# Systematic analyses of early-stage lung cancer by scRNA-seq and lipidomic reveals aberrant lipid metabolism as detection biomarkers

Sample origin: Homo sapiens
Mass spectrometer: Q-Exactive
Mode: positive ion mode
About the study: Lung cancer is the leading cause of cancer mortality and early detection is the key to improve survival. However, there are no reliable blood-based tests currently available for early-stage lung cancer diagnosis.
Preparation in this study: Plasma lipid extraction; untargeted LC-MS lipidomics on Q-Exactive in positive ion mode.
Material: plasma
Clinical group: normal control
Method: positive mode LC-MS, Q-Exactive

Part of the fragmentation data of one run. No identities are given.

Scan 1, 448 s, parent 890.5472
strong (>30%): 184.074
medium (5-30%): 86.097 125.000 185.077 890.544

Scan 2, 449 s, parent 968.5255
strong (>30%): 184.074
medium (5-30%): 86.097 125.000 968.532
weak (<5%): 71.074 91.934 104.108 185.078 259.171

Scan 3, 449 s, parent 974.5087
strong (>30%): 184.074
medium (5-30%): 86.097 125.000 185.078 974.500
weak (<5%): 71.074 91.931 98.985 938.529

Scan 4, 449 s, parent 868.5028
strong (>30%): 184.074
medium (5-30%): 86.097 91.928 125.000 868.495
weak (<5%): 91.934 185.077

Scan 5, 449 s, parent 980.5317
strong (>30%): 184.074
medium (5-30%): 86.097 125.000 185.078 980.526
weak (<5%): 71.074 91.930 104.107 944.536

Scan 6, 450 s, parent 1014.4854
strong (>30%): 184.074
medium (5-30%): 86.097 91.928 91.934 125.000 185.077 1014.482
weak (<5%): 71.074 978.495

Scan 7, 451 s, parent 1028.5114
strong (>30%): 184.074
medium (5-30%): 86.097 125.000 185.078 1028.499
weak (<5%): 735.517 737.528 992.512

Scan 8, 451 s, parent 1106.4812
strong (>30%): 184.074
medium (5-30%): 86.097 125.000 198.090 1070.498 1106.492
weak (<5%): 185.078

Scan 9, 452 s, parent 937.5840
strong (>30%): 184.074
medium (5-30%): 86.097 125.000 185.078 259.170 878.531 879.534 937.589
weak (<5%): 91.930 104.108 203.108 219.175 880.527

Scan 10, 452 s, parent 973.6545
strong (>30%): 184.074
medium (5-30%): 86.097 125.000
weak (<5%): 71.074 91.932 104.108 185.078 938.531

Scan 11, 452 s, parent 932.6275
strong (>30%): 259.170
medium (5-30%): 184.074 203.107 260.173
weak (<5%): 86.097 188.084

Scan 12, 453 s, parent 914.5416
strong (>30%): 184.074
medium (5-30%): 86.097 125.000 185.078 203.108 259.170 914.532

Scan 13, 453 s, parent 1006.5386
strong (>30%): 184.074
medium (5-30%): 86.097 125.000 185.078 1006.545
weak (<5%): 71.074 98.985 970.568

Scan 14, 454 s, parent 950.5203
strong (>30%): 184.074
medium (5-30%): 86.097 125.000 185.078 950.507
weak (<5%): 71.074 104.108 198.090

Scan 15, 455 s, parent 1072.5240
strong (>30%): 184.074
medium (5-30%): 86.097 125.000 1072.531
weak (<5%): 91.929 98.985 104.108 185.078 198.090 1036.556

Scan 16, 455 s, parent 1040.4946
strong (>30%): 184.074
medium (5-30%): 86.097 125.000 185.077 1040.501
weak (<5%): 98.985 198.090 1004.529

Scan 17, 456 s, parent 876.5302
strong (>30%): 184.074
medium (5-30%): 86.097 125.000 876.530
weak (<5%): 185.078

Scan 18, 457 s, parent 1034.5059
strong (>30%): 184.074
medium (5-30%): 86.097 125.000 185.078 1034.505
weak (<5%): 91.931 98.985 104.108 116.082

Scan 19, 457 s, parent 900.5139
strong (>30%): 86.097 184.074 900.515
medium (5-30%): 125.001 146.982 185.078 643.493 644.498 841.436 864.547
weak (<5%): 71.074 91.934 645.500

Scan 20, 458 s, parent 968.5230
strong (>30%): 184.074
medium (5-30%): 86.097 125.000 259.170 968.528
weak (<5%): 91.933 104.108 185.077 932.534

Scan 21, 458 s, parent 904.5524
strong (>30%): 184.074
medium (5-30%): 86.097 125.000 185.078
weak (<5%): 88.113 91.932 104.108

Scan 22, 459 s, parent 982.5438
strong (>30%): 184.074
medium (5-30%): 86.097 125.000 259.170 982.552
weak (<5%): 104.108 185.077 198.090

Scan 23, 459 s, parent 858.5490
strong (>30%): 184.074
medium (5-30%): 86.097 91.933 125.000 858.538
weak (<5%): 60.082 181.027 185.078 369.182

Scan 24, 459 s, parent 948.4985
strong (>30%): 184.074
medium (5-30%): 86.097 91.930 125.000 185.078 948.504

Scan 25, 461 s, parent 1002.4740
strong (>30%): 184.074
medium (5-30%): 84.912 86.097 86.909 125.000 185.077 1002.478
weak (<5%): 71.074 91.929 104.108 198.090

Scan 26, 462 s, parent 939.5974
strong (>30%): 939.600
medium (5-30%): 86.097 184.074 219.175
weak (<5%): 71.074 83.050 125.000 163.113 185.078 203.144 219.154 220.180 301.181 631.405 653.452 661.412 662.418 680.701 902.563

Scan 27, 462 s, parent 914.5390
strong (>30%): 184.074
medium (5-30%): 86.097 91.931 125.000 185.078 914.535
weak (<5%): 259.170

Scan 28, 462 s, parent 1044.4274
strong (>30%): 184.074
medium (5-30%): 86.097 91.929 125.000 185.078
weak (<5%): 198.090

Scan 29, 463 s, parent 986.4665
strong (>30%): 184.074
medium (5-30%): 86.097 125.000 185.078 259.170 986.474
weak (<5%): 91.931 104.108 203.107 260.173

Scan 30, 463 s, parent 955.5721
strong (>30%): 184.074 955.575
medium (5-30%): 86.097 125.000 185.079

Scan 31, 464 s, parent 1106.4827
strong (>30%): 184.074
medium (5-30%): 86.097 91.932 125.000 198.090 1106.491
weak (<5%): 98.985 185.077 1070.499 1071.486

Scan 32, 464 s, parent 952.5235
strong (>30%): 184.074
medium (5-30%): 86.097 91.933 125.000 185.078 952.513
weak (<5%): 104.108 198.090

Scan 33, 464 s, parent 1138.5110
strong (>30%): 184.074
medium (5-30%): 86.097 125.001 1102.516 1138.519
weak (<5%): 98.985 104.108 185.078 198.090 1103.516

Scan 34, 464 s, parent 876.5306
strong (>30%): 184.074
medium (5-30%): 86.097 125.000 876.530
weak (<5%): 185.077

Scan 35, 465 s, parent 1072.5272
strong (>30%): 184.074
medium (5-30%): 86.097 125.000 1072.531
weak (<5%): 91.929 98.985 104.108 185.077 198.090 1036.554

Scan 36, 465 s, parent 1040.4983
strong (>30%): 184.074
medium (5-30%): 86.097 125.000 1040.497
weak (<5%): 98.985 104.108 185.077 198.090 1004.505

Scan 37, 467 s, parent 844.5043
strong (>30%): 184.074
medium (5-30%): 86.097 91.933 125.000 844.499
weak (<5%): 59.061

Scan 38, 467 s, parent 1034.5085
strong (>30%): 184.074
medium (5-30%): 86.097 125.001 185.078 1034.506
weak (<5%): 91.930 98.985 104.108

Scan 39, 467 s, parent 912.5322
strong (>30%): 184.074
medium (5-30%): 86.097 125.000 912.529
weak (<5%): 91.930 185.077 657.506 876.546

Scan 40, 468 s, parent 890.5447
strong (>30%): 184.074
medium (5-30%): 86.097 125.000 890.545
weak (<5%): 185.078 198.090

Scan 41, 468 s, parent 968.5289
strong (>30%): 184.074
medium (5-30%): 86.097 125.000 968.534
weak (<5%): 71.074 91.931 185.078 932.548

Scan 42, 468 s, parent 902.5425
strong (>30%): 184.074
medium (5-30%): 86.097 125.000 902.546
weak (<5%): 91.929 185.078 866.562

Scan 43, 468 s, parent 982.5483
strong (>30%): 184.074
medium (5-30%): 86.097 125.000
weak (<5%): 91.933 185.078

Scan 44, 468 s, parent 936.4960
strong (>30%): 184.074
medium (5-30%): 86.097 125.000 185.078 878.529 936.496
weak (<5%): 71.074 91.932 104.108 163.113 198.090 219.175 877.530

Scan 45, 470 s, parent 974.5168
strong (>30%): 184.074
medium (5-30%): 86.097 125.000 185.078 974.507
weak (<5%): 71.074 91.929 938.528

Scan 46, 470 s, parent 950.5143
strong (>30%): 184.074
medium (5-30%): 86.097 125.000 185.078 950.511
weak (<5%): 91.929 198.090 914.522

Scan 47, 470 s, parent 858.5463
strong (>30%): 184.074
medium (5-30%): 86.097 91.929 125.000
weak (<5%): 60.082 185.078

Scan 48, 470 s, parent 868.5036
strong (>30%): 184.074
medium (5-30%): 86.097 125.000 868.501
weak (<5%): 91.932 102.129

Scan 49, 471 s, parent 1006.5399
strong (>30%): 184.074
medium (5-30%): 86.097 125.000 185.077
weak (<5%): 71.074 91.932 98.985 104.108 198.089 970.576

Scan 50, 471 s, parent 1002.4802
strong (>30%): 184.074
medium (5-30%): 86.097 125.000 1002.480
weak (<5%): 71.074 91.933 104.107 185.078 198.090

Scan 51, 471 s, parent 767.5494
strong (>30%): 184.074
medium (5-30%): 86.097 91.931 125.000
weak (<5%): 59.061 60.082 185.077 767.542
